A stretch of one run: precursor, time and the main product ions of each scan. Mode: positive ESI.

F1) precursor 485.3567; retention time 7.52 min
110.105	6
124.081	5
133.083	10
140.081	5
162.088	5
177.169	5
336.320	6
337.334	7
396.333	5
485.355	100

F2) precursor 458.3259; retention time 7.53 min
132.044	17
134.062	10
149.094	6
162.054	24
165.088	11
180.065	100
181.066	8
455.296	9
456.303	7
458.329	18

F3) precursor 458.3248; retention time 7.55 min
132.045	27
134.056	8
162.054	20
163.058	11
165.089	16
180.065	100
439.317	7
455.298	14
456.302	13
458.324	9

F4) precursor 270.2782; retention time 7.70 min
83.084	2
85.105	4
95.058	2
108.120	4
170.153	2
187.143	3
217.194	2
270.281	100

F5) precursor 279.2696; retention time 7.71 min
83.049	15
85.027	7
94.075	8
107.086	13
113.061	8
121.099	6
135.115	8
136.122	8
223.121	8
279.271	100

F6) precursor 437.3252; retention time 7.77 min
98.984	25
109.100	3
116.995	4
134.117	3
174.111	2
180.066	2
236.001	2
377.269	2
435.311	4
437.324	100

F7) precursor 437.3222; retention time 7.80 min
98.984	37
102.101	2
116.997	2
199.129	4
202.130	3
222.915	2
315.284	2
320.297	3
435.282	3
437.321	100

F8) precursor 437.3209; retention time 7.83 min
75.051	5
83.083	7
98.984	58
109.069	7
151.155	5
165.093	7
207.135	6
435.312	7
435.341	7
437.322	100

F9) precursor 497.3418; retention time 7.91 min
85.028	6
89.056	6
147.117	6
191.179	5
311.293	7
341.684	6
477.388	7
495.304	6
495.326	8
497.345	100

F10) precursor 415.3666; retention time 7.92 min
85.100	3
151.075	100
152.079	13
176.080	4
177.093	3
191.104	19
205.123	6
273.222	4
354.286	3
413.298	5

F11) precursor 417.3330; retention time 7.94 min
151.076	100
152.076	12
191.106	18
199.150	6
205.128	7
239.236	7
255.209	7
273.222	29
415.356	27
417.331	15

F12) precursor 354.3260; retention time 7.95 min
108.936	11
147.086	16
166.924	12
313.298	23
316.299	10
331.266	11
331.300	100
332.292	15
332.316	12
349.305	18

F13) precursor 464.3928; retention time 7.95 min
89.057	24
141.077	15
165.091	26
166.092	19
263.280	18
312.232	27
405.300	14
445.366	24
449.320	16
464.387	100

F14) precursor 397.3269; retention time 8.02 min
118.049	6
149.130	7
189.163	8
217.201	6
245.229	8
255.161	7
271.148	10
274.017	6
377.331	7
397.329	100

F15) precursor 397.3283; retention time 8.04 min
119.084	9
124.121	9
126.933	10
148.093	8
157.102	8
159.112	8
236.237	11
338.328	8
395.327	14
397.328	100

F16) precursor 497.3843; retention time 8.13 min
93.069	81
109.101	82
111.124	71
121.103	69
155.009	47
159.117	67
173.020	100
221.137	47
229.046	64
232.130	50

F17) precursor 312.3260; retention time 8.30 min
85.101	4
97.101	4
107.087	4
111.081	4
173.133	4
213.160	5
226.223	5
293.284	4
300.131	5
312.329	100

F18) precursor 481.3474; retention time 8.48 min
85.101	5
119.084	5
135.080	8
139.106	5
265.178	5
423.314	7
423.344	5
423.368	7
479.325	7
481.350	100

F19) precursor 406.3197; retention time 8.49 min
121.065	7
131.076	12
133.086	6
201.993	7
220.125	8
289.261	8
302.190	7
386.373	7
404.313	12
406.323	100

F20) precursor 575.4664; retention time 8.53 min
149.131	22
279.229	31
387.327	36
403.360	26
541.456	21
555.437	43
557.457	100
558.459	62
559.470	40
575.471	81

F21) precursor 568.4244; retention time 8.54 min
115.110	18
133.102	23
145.100	34
159.114	23
173.155	24
175.139	19
185.130	24
476.369	34
477.369	19
568.427	100

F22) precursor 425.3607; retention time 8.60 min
123.081	4
149.134	4
175.111	5
191.106	4
200.156	3
205.193	3
217.122	3
303.269	4
423.296	4
425.358	100

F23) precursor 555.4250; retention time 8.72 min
95.084	4
147.117	4
149.132	4
187.149	3
297.223	3
303.234	3
538.456	3
539.448	4
553.407	5
555.425	100

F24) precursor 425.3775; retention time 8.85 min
81.069	20
137.129	22
175.144	24
177.159	24
205.190	21
217.198	21
231.210	24
259.248	20
423.366	24
425.381	100

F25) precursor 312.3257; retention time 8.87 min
126.101	9
136.117	8
209.117	12
253.191	9
266.187	7
279.213	7
294.187	13
310.270	8
310.317	37
312.329	100

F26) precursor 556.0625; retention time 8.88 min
117.090	7
124.085	4
145.101	4
278.242	4
279.235	6
523.441	3
540.472	4
541.462	3
553.408	100
554.411	50

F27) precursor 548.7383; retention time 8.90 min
117.089	100
125.136	13
146.113	11
175.132	47
176.144	15
204.151	20
233.174	31
291.219	19
508.545	12
532.517	12

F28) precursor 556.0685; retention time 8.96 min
81.031	93
117.091	64
124.085	86
133.099	76
163.145	62
165.091	96
175.130	88
233.178	73
371.289	69
553.406	100

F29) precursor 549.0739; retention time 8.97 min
97.064	10
108.086	20
117.090	98
118.092	17
146.111	52
175.131	100
199.166	12
219.208	13
233.178	54
234.182	11

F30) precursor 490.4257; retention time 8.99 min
95.084	10
98.984	36
151.076	100
152.076	13
168.102	33
170.108	11
231.218	11
319.297	12
487.321	11
487.354	20

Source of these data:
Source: Homo sapiens
Acquired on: maXis
Study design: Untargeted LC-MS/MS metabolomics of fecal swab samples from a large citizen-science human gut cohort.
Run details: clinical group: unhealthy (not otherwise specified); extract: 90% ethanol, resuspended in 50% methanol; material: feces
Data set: AmericanGut3K dataset
